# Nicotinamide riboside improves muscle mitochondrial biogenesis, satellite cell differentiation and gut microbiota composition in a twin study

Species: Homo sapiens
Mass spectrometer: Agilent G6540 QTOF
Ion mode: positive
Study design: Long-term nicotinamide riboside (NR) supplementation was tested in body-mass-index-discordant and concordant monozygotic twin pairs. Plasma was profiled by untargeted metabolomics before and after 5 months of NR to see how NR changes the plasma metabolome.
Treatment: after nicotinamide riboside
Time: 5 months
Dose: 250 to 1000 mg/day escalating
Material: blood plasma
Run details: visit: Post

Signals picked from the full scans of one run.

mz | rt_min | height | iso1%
710.651 | 3.31 | 2.9e3 | 14
79.990 | 3.32 | 4.0e4 | -
1132.453 | 3.32 | 2.4e3 | -
122.924 | 3.34 | 5.6e4 | 1
290.847 | 3.34 | 2.1e4 | 4
206.886 | 3.34 | 1.8e4 | 2
458.768 | 3.34 | 4.8e3 | 9
374.807 | 3.34 | 2.6e3 | -
196.073 | 3.38 | 3.3e3 | -
81.988 | 3.39 | 3.7e3 | -
158.117 | 3.40 | 5.7e3 | 10
1008.076 | 3.42 | 2.8e3 | -
112.896 | 3.43 | 1.9e4 | -
338.688 | 3.43 | 3.0e3 | -
186.828 | 3.43 | 2.5e3 | -
262.759 | 3.44 | 3.2e3 | -
336.691 | 3.44 | 3.2e3 | -
922.010 | 3.53 | 4.2e3 | 20
338.342 | 3.54 | 3.6e4 | 26
173.092 | 3.54 | 4.1e3 | -
158.068 | 3.54 | 2.4e3 | -
114.893 | 3.55 | 9.4e3 | -
260.761 | 3.55 | 2.6e3 | -
188.826 | 3.55 | 2.5e3 | -
79.990 | 3.57 | 3.8e3 | -
146.118 | 3.59 | 4.8e4 | 9
382.379 | 3.63 | 6.4e3 | 26
131.118 | 3.71 | 2.6e3 | -
438.379 | 3.73 | 4.2e3 | -
121.051 | 3.75 | 7.9e3 | -
286.129 | 3.77 | 2.8e3 | 18
132.102 | 3.80 | 3.3e3 | -
262.165 | 3.81 | 4.6e3 | 12
394.353 | 3.82 | 3.9e3 | 26
452.394 | 3.82 | 2.4e3 | -
144.102 | 3.86 | 4.7e4 | 9
175.108 | 3.87 | 4.2e3 | -
482.405 | 3.87 | 3.8e3 | 41
424.363 | 3.88 | 2.4e3 | -
310.310 | 3.89 | 3.4e3 | -
284.295 | 3.91 | 2.6e3 | -
228.196 | 3.96 | 2.6e3 | -
130.159 | 3.97 | 3.2e3 | 14
526.431 | 3.98 | 3.2e3 | -
242.285 | 4.00 | 3.6e3 | -
178.086 | 4.01 | 5.2e3 | 11
198.128 | 4.01 | 2.7e3 | -
59.073 | 4.06 | 9.2e3 | 4
118.086 | 4.07 | 1.6e6 | 5
235.166 | 4.07 | 2.6e4 | 14
162.124 | 4.07 | 8.7e3 | 12
156.042 | 4.07 | 8.6e3 | 4
58.065 | 4.07 | 6.8e3 | -
176.140 | 4.07 | 6.1e3 | 11
140.068 | 4.07 | 3.1e3 | -
338.342 | 4.16 | 3.1e3 | -
151.096 | 4.20 | 2.4e3 | -
130.086 | 4.22 | 3.3e4 | 9
149.060 | 4.24 | 2.4e3 | -
166.087 | 4.25 | 4.1e5 | 9
120.081 | 4.25 | 6.3e4 | 9
131.049 | 4.25 | 3.0e3 | -
132.102 | 4.32 | 5.7e5 | 7
86.096 | 4.32 | 9.3e4 | 6
186.112 | 4.33 | 9.6e3 | 13
202.118 | 4.35 | 3.4e3 | -
205.098 | 4.36 | 4.1e5 | 12
188.071 | 4.36 | 1.3e5 | 12
243.053 | 4.36 | 1.7e4 | 12
159.092 | 4.36 | 1.1e4 | 11
409.186 | 4.36 | 4.8e3 | 21
143.073 | 4.36 | 4.0e3 | -
132.080 | 4.36 | 3.6e3 | -
118.065 | 4.36 | 3.4e3 | 13
130.065 | 4.36 | 2.5e3 | 15
209.092 | 4.37 | 1.7e4 | 12
146.060 | 4.37 | 7.3e3 | 9
144.080 | 4.37 | 4.9e3 | -
144.982 | 4.43 | 5.4e3 | -
130.086 | 4.43 | 3.0e3 | -
144.102 | 4.44 | 4.9e4 | 8
195.123 | 4.45 | 2.4e3 | -
229.155 | 4.46 | 2.5e4 | 12
148.097 | 4.50 | 1.1e4 | 9
202.119 | 4.50 | 2.6e3 | -
138.055 | 4.54 | 7.9e5 | 7
132.102 | 4.55 | 3.2e5 | 8
86.096 | 4.55 | 6.1e4 | 6
248.150 | 4.55 | 4.1e3 | 17
194.118 | 4.65 | 3.0e3 | -
122.081 | 4.65 | 2.6e3 | -
146.980 | 4.66 | 2.7e3 | -
838.835 | 4.71 | 5.9e3 | 18
64.016 | 4.72 | 2.8e4 | 3
294.938 | 4.72 | 1.6e4 | 4
634.874 | 4.72 | 7.3e3 | -
226.952 | 4.73 | 9.6e4 | 4
90.977 | 4.73 | 7.6e4 | 2
158.964 | 4.73 | 3.7e4 | 4
362.926 | 4.73 | 1.8e4 | 6
498.900 | 4.73 | 1.1e4 | 11
566.887 | 4.73 | 9.2e3 | 11
105.042 | 4.73 | 4.1e3 | -
132.003 | 4.73 | 2.4e3 | -
430.913 | 4.74 | 1.5e4 | 7
702.861 | 4.74 | 7.7e3 | 14
770.848 | 4.74 | 6.4e3 | 17
906.822 | 4.74 | 5.2e3 | -
282.119 | 4.74 | 3.7e3 | -
1042.797 | 4.76 | 4.5e3 | 22
974.810 | 4.78 | 4.6e3 | -
1178.771 | 4.78 | 4.2e3 | 25
1382.732 | 4.78 | 2.9e3 | 33
1110.783 | 4.79 | 4.4e3 | 19
1246.758 | 4.79 | 3.6e3 | 24
1450.720 | 4.79 | 2.5e3 | 35
1314.745 | 4.80 | 3.2e3 | 28
1518.708 | 4.80 | 2.6e3 | 27
161.128 | 4.85 | 8.0e3 | 11
150.059 | 4.90 | 1.5e4 | -
144.982 | 4.97 | 5.0e3 | -
203.139 | 4.97 | 3.4e3 | -
394.353 | 5.03 | 2.4e3 | -
213.000 | 5.05 | 6.1e3 | 10
403.010 | 5.05 | 5.6e3 | 11
761.047 | 5.05 | 2.6e3 | 23
178.087 | 5.06 | 3.0e3 | -
438.379 | 5.07 | 2.6e3 | -
118.086 | 5.12 | 2.0e5 | 5
72.081 | 5.12 | 4.8e4 | 4
140.068 | 5.12 | 2.5e3 | -
148.097 | 5.13 | 2.5e3 | -
162.113 | 5.14 | 3.1e6 | 7
160.035 | 5.14 | 1.8e4 | 6
184.095 | 5.14 | 1.7e4 | 10
138.053 | 5.14 | 9.6e3 | -
296.010 | 5.14 | 4.3e3 | -
323.218 | 5.14 | 3.9e3 | 15
116.071 | 5.15 | 5.8e5 | 5
70.065 | 5.15 | 5.3e4 | 5
158.964 | 5.15 | 3.4e3 | -
229.155 | 5.24 | 1.5e4 | 14
430.161 | 5.33 | 3.3e3 | 24
182.082 | 5.34 | 9.8e4 | 10
204.062 | 5.34 | 3.1e4 | -
165.055 | 5.34 | 9.2e3 | 11
136.075 | 5.34 | 8.2e3 | 11
220.037 | 5.34 | 7.4e3 | -
226.045 | 5.34 | 4.6e3 | 10
383.116 | 5.42 | 9.5e4 | -
198.098 | 5.42 | 7.7e3 | -
144.102 | 5.42 | 3.9e3 | -
360.324 | 5.44 | 7.8e3 | -
122.081 | 5.45 | 7.4e4 | -
384.120 | 5.47 | 1.4e4 | -
173.092 | 5.50 | 1.7e4 | 7
123.085 | 5.50 | 4.5e3 | -
195.074 | 5.50 | 3.5e3 | -
385.122 | 5.52 | 3.3e3 | -
203.053 | 5.53 | 3.0e5 | 7
219.027 | 5.53 | 2.1e4 | -
141.066 | 5.54 | 1.7e4 | 7
143.082 | 5.58 | 3.8e3 | -
420.015 | 5.59 | 2.6e3 | -
126.022 | 5.60 | 6.5e3 | -
169.986 | 5.60 | 4.1e3 | -
104.071 | 5.61 | 8.6e3 | -
224.129 | 5.67 | 9.6e3 | 15
226.951 | 5.67 | 4.1e3 | -
217.155 | 5.68 | 2.6e3 | -
122.081 | 5.71 | 1.3e5 | 5
104.071 | 5.71 | 8.0e3 | -
195.123 | 5.74 | 2.9e3 | -
203.139 | 5.76 | 3.1e3 | -
132.077 | 5.78 | 2.4e5 | 4
154.059 | 5.78 | 3.8e3 | -
212.103 | 5.83 | 3.0e3 | -
132.066 | 5.86 | 7.4e4 | 6
90.055 | 5.86 | 6.2e4 | 5
217.130 | 5.87 | 8.8e3 | -
189.124 | 5.87 | 6.5e3 | 9
129.066 | 5.91 | 2.1e5 | 6
83.060 | 5.91 | 7.1e3 | -
118.061 | 5.92 | 1.6e4 | -
147.113 | 5.93 | 5.0e3 | -
120.065 | 6.00 | 7.7e4 | -
74.059 | 6.00 | 1.0e4 | -
102.054 | 6.00 | 6.4e3 | -
104.070 | 6.00 | 3.5e3 | -
56.049 | 6.00 | 2.5e3 | -
391.284 | 6.01 | 2.4e3 | -
175.108 | 6.03 | 3.6e3 | -
134.081 | 6.09 | 6.2e3 | -
122.081 | 6.11 | 5.7e4 | -
76.039 | 6.11 | 7.8e3 | -
269.125 | 6.17 | 9.6e3 | 11
166.053 | 6.26 | 2.6e3 | -
191.040 | 6.30 | 2.9e3 | -
147.077 | 6.31 | 7.4e5 | 6
130.050 | 6.31 | 1.7e5 | 6
169.058 | 6.31 | 3.1e4 | 6
84.044 | 6.31 | 8.5e3 | -
185.032 | 6.31 | 5.8e3 | -
101.071 | 6.31 | 5.5e3 | -
191.114 | 6.31 | 3.7e3 | -
315.128 | 6.31 | 3.5e3 | -
410.050 | 6.31 | 2.8e3 | 33
365.106 | 6.31 | 2.8e3 | 24
229.119 | 6.32 | 4.7e3 | 14
106.050 | 6.37 | 3.7e3 | -
122.081 | 6.38 | 1.7e4 | -
188.176 | 6.39 | 2.9e3 | -
258.111 | 6.42 | 3.9e4 | 10
133.061 | 6.43 | 3.4e4 | 5
479.071 | 6.43 | 3.6e3 | -
87.055 | 6.43 | 3.5e3 | -
478.063 | 6.43 | 2.6e3 | -
824.072 | 6.43 | 2.5e3 | 33
315.081 | 6.44 | 1.7e4 | 14
714.001 | 6.44 | 2.5e3 | -
293.099 | 6.45 | 1.4e5 | 11
147.113 | 6.45 | 2.2e4 | 8
693.026 | 6.45 | 1.3e4 | 32
347.017 | 6.46 | 3.3e4 | 14
692.020 | 6.46 | 1.0e4 | -
1038.030 | 6.46 | 8.1e3 | 88
160.061 | 6.46 | 4.5e3 | -
1037.028 | 6.46 | 4.3e3 | -
691.021 | 6.46 | 3.3e3 | -
1060.011 | 6.46 | 2.5e3 | 86
346.010 | 6.47 | 1.4e4 | -
124.087 | 6.49 | 6.3e3 | 7
170.093 | 6.50 | 8.1e4 | 8
715.007 | 6.50 | 3.8e3 | 25
148.061 | 6.54 | 7.5e3 | 6
176.103 | 6.55 | 1.3e5 | 7
159.076 | 6.55 | 3.3e4 | 8
522.112 | 6.55 | 5.4e3 | 26
198.085 | 6.55 | 2.8e3 | -
521.105 | 6.55 | 2.5e3 | -
219.098 | 6.56 | 3.7e3 | -
203.150 | 6.58 | 1.6e4 | -
368.999 | 6.59 | 4.1e3 | 23
217.082 | 6.74 | 2.4e4 | 10
175.144 | 6.87 | 5.9e3 | 17
189.160 | 6.96 | 9.8e3 | 12
156.077 | 6.99 | 2.4e5 | 7
110.071 | 6.99 | 1.3e4 | 9
178.059 | 6.99 | 4.4e3 | -
161.128 | 7.00 | 2.4e4 | 8
189.135 | 7.03 | 5.8e3 | -
170.093 | 7.07 | 1.4e5 | 9
175.119 | 7.15 | 1.9e5 | 8
349.231 | 7.15 | 2.6e3 | -
147.113 | 7.29 | 1.0e5 | 7
130.086 | 7.29 | 1.3e4 | 7
133.097 | 7.35 | 4.0e4 | 6
116.071 | 7.35 | 1.3e4 | 9
115.086 | 7.35 | 4.8e3 | -
151.035 | 7.60 | 5.7e3 | -
349.018 | 7.69 | 8.5e3 | 16
241.032 | 7.90 | 3.3e3 | -
293.098 | 7.95 | 2.1e4 | 9
167.013 | 8.14 | 9.6e3 | 10
125.986 | 8.15 | 8.6e3 | 7
255.944 | 8.15 | 6.7e3 | -
214.918 | 8.15 | 4.6e3 | 8
448.834 | 8.15 | 2.8e3 | -
420.007 | 8.40 | 2.9e3 | 17
194.118 | 10.29 | 5.1e3 | -
192.139 | 10.35 | 3.6e3 | -
436.342 | 10.53 | 2.7e3 | -
391.285 | 10.61 | 7.3e3 | -
383.399 | 10.64 | 2.5e3 | -
195.123 | 10.65 | 5.5e3 | -
663.455 | 10.69 | 6.7e3 | 46
604.384 | 11.08 | 4.2e3 | 53
604.384 | 12.44 | 5.9e3 | 37
